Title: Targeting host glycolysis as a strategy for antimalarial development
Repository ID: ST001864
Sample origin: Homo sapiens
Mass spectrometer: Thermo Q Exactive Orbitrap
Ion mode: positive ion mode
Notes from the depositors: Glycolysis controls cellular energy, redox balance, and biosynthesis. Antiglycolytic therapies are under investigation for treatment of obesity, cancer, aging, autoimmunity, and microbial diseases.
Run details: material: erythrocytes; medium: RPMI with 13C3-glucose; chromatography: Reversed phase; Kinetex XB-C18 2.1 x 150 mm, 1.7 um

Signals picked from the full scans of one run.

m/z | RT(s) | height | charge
148.944 | 47 | 8.3e4 | -
119.951 | 47 | 8.2e4 | -
146.982 | 47 | 7.9e4 | -
186.906 | 47 | 7.8e4 | -
209.922 | 47 | 7.3e4 | -
129.055 | 47 | 7.3e4 | -
316.821 | 47 | 7.1e4 | -
306.797 | 47 | 6.8e4 | -
178.991 | 47 | 6.7e4 | -
271.894 | 47 | 6.5e4 | -
439.806 | 47 | 6.4e4 | -
139.963 | 47 | 6.2e4 | -
125.964 | 48 | 2.1e5 | -
117.960 | 48 | 1.6e5 | -
112.967 | 48 | 1.2e5 | -
159.962 | 48 | 9.1e4 | -
108.518 | 48 | 8.9e4 | -
144.983 | 48 | 8.6e4 | -
101.509 | 48 | 7.9e4 | -
146.935 | 48 | 5.5e4 | -
128.971 | 48 | 8.4e4 | -
190.943 | 48 | 6.2e4 | -
158.986 | 48 | 5.7e4 | -
114.965 | 48 | 5.4e4 | -
72.938 | 49 | 8.8e4 | -
223.944 | 49 | 8.6e4 | -
266.883 | 49 | 7.5e4 | -
317.900 | 49 | 7.0e4 | -
270.887 | 49 | 6.8e4 | -
153.956 | 50 | 2.4e5 | -
144.938 | 50 | 1.6e5 | -
90.948 | 50 | 1.5e5 | -
149.956 | 50 | 1.5e5 | -
159.965 | 50 | 1.3e5 | -
118.968 | 50 | 1.1e5 | -
90.508 | 50 | 9.9e4 | -
184.961 | 50 | 9.8e4 | -
299.890 | 50 | 9.6e4 | -
136.105 | 50 | 9.4e4 | -
145.955 | 50 | 9.4e4 | -
98.014 | 50 | 8.8e4 | -
324.853 | 50 | 8.4e4 | -
100.014 | 50 | 8.3e4 | -
273.892 | 50 | 8.3e4 | -
153.959 | 50 | 8.2e4 | -
217.954 | 50 | 7.8e4 | -
327.861 | 50 | 7.7e4 | -
322.879 | 50 | 7.0e4 | -
276.873 | 50 | 6.6e4 | -
201.972 | 50 | 6.6e4 | -
163.940 | 50 | 3.0e5 | -
151.938 | 50 | 3.0e5 | -
111.969 | 50 | 1.4e5 | -
108.914 | 50 | 1.3e5 | -
295.852 | 50 | 1.0e5 | -
89.941 | 50 | 9.7e4 | -
89.508 | 50 | 8.0e4 | -
314.824 | 50 | 7.8e4 | -
111.985 | 50 | 7.0e4 | -
147.945 | 50 | 6.8e4 | -
258.887 | 50 | 6.6e4 | -
104.043 | 52 | 6.2e4 | -
119.082 | 52 | 5.7e4 | -
294.264 | 54 | 8.0e4 | -
252.884 | 54 | 1.6e5 | -
154.979 | 54 | 1.4e5 | -
207.986 | 54 | 1.3e5 | -
203.007 | 54 | 1.1e5 | -
187.148 | 54 | 9.0e4 | -
74.063 | 54 | 6.8e4 | -
179.991 | 55 | 2.5e5 | -
216.979 | 55 | 2.1e5 | -
459.172 | 55 | 1.9e5 | -
152.983 | 55 | 1.9e5 | -
476.199 | 55 | 1.7e5 | -
254.881 | 55 | 1.4e5 | -
184.970 | 55 | 1.4e5 | -
156.975 | 55 | 1.1e5 | -
446.121 | 55 | 8.9e4 | -
533.191 | 55 | 8.2e4 | -
99.981 | 56 | 3.0e5 | -
292.995 | 56 | 2.6e5 | -
79.025 | 56 | 2.4e5 | -
94.975 | 56 | 2.4e5 | -
251.829 | 56 | 1.8e5 | -
101.978 | 56 | 1.5e5 | -
227.945 | 56 | 1.2e5 | -
112.986 | 56 | 1.1e5 | -
231.211 | 56 | 1.0e5 | -
121.986 | 56 | 9.5e4 | -
182.033 | 56 | 2.9e5 | -
221.942 | 56 | 2.8e5 | -
244.958 | 56 | 2.5e5 | -
223.939 | 56 | 2.4e5 | -
246.955 | 56 | 1.9e5 | -
252.163 | 56 | 1.8e5 | -
203.077 | 56 | 1.7e5 | -
184.030 | 56 | 1.2e5 | -
142.035 | 56 | 1.1e5 | -
191.043 | 56 | 1.1e5 | -
163.045 | 56 | 8.1e4 | -
112.539 | 57 | 2.2e5 | -
254.987 | 57 | 1.9e5 | -
233.968 | 57 | 1.9e5 | -
84.038 | 57 | 1.4e5 | -
145.035 | 57 | 1.4e5 | -
217.105 | 57 | 1.4e5 | -
137.012 | 57 | 1.1e5 | -
188.023 | 58 | 2.3e5 | -
74.532 | 58 | 1.7e5 | -
98.551 | 58 | 1.5e5 | -
208.955 | 58 | 1.4e5 | -
262.914 | 58 | 1.4e5 | -
68.983 | 58 | 1.2e5 | -
170.855 | 58 | 1.2e5 | -
192.062 | 58 | 1.1e5 | -
91.046 | 58 | 7.8e4 | -
245.234 | 58 | 2.8e5 | -
82.946 | 58 | 2.2e5 | -
168.445 | 58 | 2.2e5 | -
156.014 | 58 | 2.1e5 | -
164.067 | 58 | 1.9e5 | -
74.033 | 58 | 1.3e5 | -
85.089 | 58 | 1.3e5 | -
146.996 | 58 | 1.2e5 | -
93.603 | 58 | 1.2e5 | -
265.016 | 58 | 1.2e5 | -
180.904 | 58 | 8.7e4 | -
159.149 | 58 | 8.6e4 | -
71.532 | 59 | 1.1e5 | -
174.025 | 59 | 8.7e4 | -
97.512 | 59 | 8.2e4 | -
169.046 | 60 | 3.0e5 | -
218.984 | 60 | 3.0e5 | -
97.992 | 60 | 2.1e5 | -
89.524 | 60 | 2.1e5 | -
81.521 | 60 | 1.8e5 | -
238.842 | 60 | 1.4e5 | -
240.839 | 60 | 1.2e5 | -
117.074 | 60 | 8.3e4 | -
213.146 | 60 | 3.1e5 | -
132.998 | 60 | 3.0e5 | -
256.813 | 60 | 2.5e5 | -
278.889 | 60 | 2.4e5 | -
80.035 | 60 | 2.1e5 | -
77.009 | 60 | 2.0e5 | -
177.089 | 60 | 1.9e5 | -
294.863 | 60 | 1.8e5 | -
123.595 | 60 | 1.7e5 | -
430.839 | 60 | 1.7e5 | -
88.991 | 60 | 1.5e5 | -
446.813 | 60 | 1.5e5 | -
310.837 | 60 | 1.5e5 | -
346.877 | 60 | 1.3e5 | -
201.072 | 60 | 1.3e5 | -
458.779 | 60 | 1.3e5 | -
318.938 | 60 | 1.3e5 | -
334.911 | 60 | 1.2e5 | -
268.960 | 60 | 1.2e5 | -
280.887 | 60 | 1.2e5 | -
296.861 | 60 | 1.2e5 | -
223.054 | 60 | 1.2e5 | -
204.220 | 60 | 1.1e5 | -
498.826 | 60 | 9.9e4 | -
390.791 | 60 | 9.6e4 | -
414.865 | 60 | 9.6e4 | -
196.878 | 60 | 9.2e4 | -
249.146 | 60 | 8.8e4 | -
220.931 | 61 | 1.6e5 | -
362.851 | 61 | 1.4e5 | -
165.089 | 61 | 1.4e5 | -
238.903 | 61 | 1.3e5 | -
122.072 | 61 | 1.2e5 | -
460.776 | 61 | 1.0e5 | -
571.147 | 61 | 8.8e4 | -
249.125 | 61 | 8.6e4 | -
406.765 | 61 | 8.5e4 | -
408.762 | 61 | 7.8e4 | -
474.814 | 62 | 7.9e4 | -
388.854 | 62 | 3.1e5 | -
356.906 | 62 | 3.0e5 | -
424.894 | 62 | 2.4e5 | -
216.923 | 62 | 2.3e5 | -
497.128 | 62 | 2.1e5 | 1
524.830 | 62 | 2.0e5 | -
592.817 | 62 | 1.6e5 | -
106.027 | 62 | 1.3e5 | -
576.843 | 62 | 1.2e5 | -
458.839 | 62 | 1.2e5 | -
340.932 | 62 | 1.2e5 | -
660.804 | 62 | 1.1e5 | -
492.881 | 62 | 1.0e5 | -
390.851 | 62 | 9.0e4 | -
229.120 | 63 | 3.0e5 | -
604.782 | 63 | 2.8e5 | -
207.078 | 63 | 2.8e5 | -
520.821 | 63 | 2.3e5 | -
472.816 | 63 | 2.2e5 | -
368.872 | 63 | 2.1e5 | -
508.855 | 63 | 1.9e5 | -
